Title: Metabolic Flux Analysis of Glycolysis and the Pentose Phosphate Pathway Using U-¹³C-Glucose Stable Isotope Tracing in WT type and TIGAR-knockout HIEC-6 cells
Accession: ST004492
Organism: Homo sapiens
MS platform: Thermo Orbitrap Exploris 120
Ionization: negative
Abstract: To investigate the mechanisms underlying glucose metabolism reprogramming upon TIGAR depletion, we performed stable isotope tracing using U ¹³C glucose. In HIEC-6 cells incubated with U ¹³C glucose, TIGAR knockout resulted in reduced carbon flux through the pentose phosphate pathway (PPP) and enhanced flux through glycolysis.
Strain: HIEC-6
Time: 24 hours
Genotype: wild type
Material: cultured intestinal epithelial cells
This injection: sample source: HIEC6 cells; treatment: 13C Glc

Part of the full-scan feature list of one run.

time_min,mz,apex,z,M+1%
3.50,183.066,4.3e5,-,-
3.50,142.051,4.0e5,-,-
3.50,82.030,3.8e5,-,-
3.50,178.859,2.6e5,-,-
3.50,837.340,2.5e5,-,-
3.50,944.012,2.4e5,-,-
3.50,148.864,2.0e5,-,-
3.50,379.146,2.1e6,-,-
3.50,203.087,2.0e6,-,-
3.50,201.071,1.0e6,1,23
3.50,84.045,6.9e5,-,-
3.50,302.052,6.0e5,-,-
3.50,201.802,3.2e5,-,-
3.50,164.072,3.1e5,-,-
3.50,199.072,2.8e5,-,-
3.50,234.802,2.4e5,-,-
3.50,118.900,2.4e5,-,-
3.50,320.062,2.2e5,-,-
3.51,116.929,2.0e6,-,-
3.51,129.032,8.3e5,-,-
3.51,327.024,5.6e5,-,-
3.51,271.039,3.5e5,-,-
3.51,283.030,3.4e5,-,-
3.51,319.007,3.3e5,-,-
3.51,96.922,2.9e5,-,-
3.51,84.951,2.7e5,-,-
3.51,156.945,2.5e5,-,-
3.51,378.142,2.3e5,-,-
3.51,108.902,1.8e6,-,-
3.51,227.961,1.5e6,-,-
3.51,117.019,6.3e5,-,-
3.51,288.054,4.8e5,-,-
3.51,372.129,3.0e5,-,-
3.52,132.049,2.4e5,-,-
3.52,606.942,1.9e5,-,-
3.52,293.176,1.9e5,-,-
3.52,325.027,1.1e6,1,17
3.52,289.050,1.1e6,-,-
3.52,373.125,1.1e6,-,-
3.52,217.083,9.4e5,-,-
3.52,116.035,6.7e5,-,-
3.52,130.889,6.3e5,-,-
3.52,120.032,2.7e5,-,-
3.52,236.799,2.2e5,-,-
3.52,231.803,2.1e5,-,-
3.52,227.022,1.9e5,-,-
3.52,203.082,4.9e5,-,-
3.52,209.950,4.8e5,-,-
3.52,170.833,4.7e5,-,-
3.52,240.051,3.9e5,-,-
3.52,80.965,2.5e5,-,-
3.52,211.073,2.1e5,-,-
3.53,194.906,1.1e6,-,-
3.53,170.829,1.0e6,-,-
3.53,285.001,6.8e5,-,-
3.53,128.892,6.3e5,-,-
3.53,217.854,5.3e5,-,-
3.53,98.025,4.6e5,-,-
3.53,180.860,4.3e5,-,-
3.53,146.046,4.1e5,-,-
3.53,214.859,3.2e5,-,-
3.53,148.053,2.7e5,-,-
3.53,174.829,2.4e5,-,-
3.54,170.833,4.4e5,-,-
3.54,348.932,2.1e5,-,-
3.54,278.981,2.1e5,-,-
3.54,180.860,7.0e5,-,-
3.54,114.056,2.3e5,-,-
3.54,182.835,2.2e5,-,-
3.55,704.357,6.4e5,-,-
3.55,708.351,6.1e5,-,-
3.55,632.421,6.1e5,-,-
3.55,556.492,5.5e5,-,-
3.55,634.419,4.5e5,-,-
3.55,1000.086,4.3e5,-,-
3.55,702.360,4.3e5,-,-
3.55,262.759,3.1e5,-,-
3.55,179.857,2.3e5,-,-
3.55,636.416,2.0e5,-,-
3.55,854.219,2.0e5,1,45
3.55,816.254,1.9e5,-,-
3.56,330.700,7.4e5,-,-
3.56,155.866,6.2e5,-,-
3.56,484.556,5.3e5,-,-
3.56,480.562,5.1e5,-,-
3.56,174.861,5.0e5,-,-
3.56,780.287,4.2e5,-,-
3.56,182.862,3.7e5,-,-
3.56,778.289,3.0e5,-,-
3.56,486.554,2.4e5,-,-
3.56,180.856,2.3e5,-,-
3.56,410.624,2.1e5,-,-
3.56,197.808,1.6e6,-,-
3.56,260.761,1.0e6,-,-
3.56,482.559,6.0e5,-,-
3.56,178.859,5.5e5,-,-
3.56,162.846,3.7e5,-,-
3.56,784.281,3.3e5,-,-
3.56,88.040,3.0e5,-,-
3.56,818.252,2.7e5,-,-
3.56,182.857,2.6e5,-,-
3.56,819.250,2.2e5,1,82
3.56,858.213,2.0e5,-,-
3.57,258.764,1.5e6,-,-
3.57,256.767,1.3e6,-,-
3.57,332.697,1.3e6,-,-
3.57,195.811,1.1e6,-,-
3.57,323.107,9.6e5,1,20
3.57,1002.084,9.3e5,1,16
3.57,153.869,9.2e5,-,-
3.57,138.890,8.9e5,-,-
3.57,112.896,8.6e5,-,-
3.57,199.805,8.4e5,-,-
3.57,132.946,7.8e5,-,-
3.57,706.354,7.8e5,-,-
3.57,1006.078,7.0e5,-,-
3.57,630.424,5.4e5,-,-
3.57,1008.076,5.2e5,-,-
3.57,558.489,4.9e5,-,-
3.57,554.494,4.7e5,-,-
3.57,628.427,3.9e5,-,-
3.57,710.349,3.7e5,-,-
3.57,112.897,3.6e5,-,-
3.57,179.860,3.6e5,-,-
3.57,782.284,3.2e5,-,-
3.57,406.629,3.2e5,-,-
3.57,560.486,3.1e5,-,-
3.57,817.253,2.9e5,-,-
3.57,998.090,2.9e5,-,-
3.57,1010.073,2.7e5,-,-
3.57,856.217,2.6e5,-,-
3.57,408.627,2.3e5,-,-
3.57,229.135,2.2e5,-,-
3.57,983.152,2.0e5,-,-
3.57,776.292,2.0e5,-,-
3.57,130.087,1.5e6,1,11
3.57,334.694,9.3e5,-,-
3.57,336.691,5.6e5,-,-
3.57,159.939,5.5e5,-,-
3.57,177.860,4.5e5,-,-
3.57,114.921,2.7e5,-,-
3.57,219.845,2.5e5,-,-
3.57,176.859,2.4e5,-,-
3.57,932.146,2.1e5,-,-
3.57,257.819,2.1e5,-,-
3.57,116.072,8.6e5,-,-
3.57,114.949,7.8e5,-,-
3.57,117.929,5.8e5,-,-
3.57,930.149,1.9e5,-,-
3.58,216.036,4.6e5,-,-
3.58,114.934,3.1e5,-,-
3.58,98.949,2.3e5,-,-
3.58,71.014,2.3e5,-,-
3.58,113.024,2.0e5,-,-
3.58,187.885,2.0e5,-,-
3.58,284.806,2.0e5,-,-
3.58,123.048,1.9e6,-,-
3.58,379.146,7.9e5,-,-
3.58,102.020,5.4e5,-,-
3.58,112.922,4.6e5,-,-
3.58,282.809,3.7e5,-,-
3.58,373.125,3.5e5,-,-
3.58,356.741,2.9e5,-,-
3.58,213.926,2.5e5,-,-
3.58,552.695,1.9e5,-,-
3.59,119.035,4.4e5,-,-
3.59,280.812,3.1e5,-,-
3.59,378.789,2.4e5,-,-
3.59,304.856,5.7e5,-,-
3.59,306.853,4.0e5,-,-
3.59,402.833,3.5e5,-,-
3.59,404.830,2.8e5,-,-
3.59,380.786,2.6e5,-,-
3.60,254.968,1.2e6,1,9
3.60,450.922,9.9e5,1,15
3.60,230.923,3.8e5,-,-
3.60,598.787,2.6e5,-,-
3.60,600.784,2.5e5,-,-
3.60,500.810,2.1e5,-,-
3.60,502.807,2.0e5,-,-
3.60,576.740,2.0e5,-,-
3.60,698.761,2.0e5,-,-
3.60,328.900,1.1e6,1,8
3.60,211.929,6.4e5,-,-
3.60,426.877,6.2e5,1,13
3.60,548.899,4.5e5,-,-
3.60,524.855,3.3e5,1,15
3.60,622.831,3.2e5,1,16
3.60,696.764,2.1e5,-,-
3.61,130.087,1.1e6,-,-
3.61,333.951,4.2e5,1,9
3.61,431.928,3.9e5,-,-
3.61,336.971,3.7e5,1,9
3.61,646.876,2.8e5,-,-
3.61,529.905,2.6e5,1,19
3.61,238.994,2.3e5,-,-
3.61,720.808,2.1e5,1,25
3.61,105.038,1.4e6,-,-
3.62,201.025,3.1e5,-,-
3.62,77.015,2.3e5,-,-
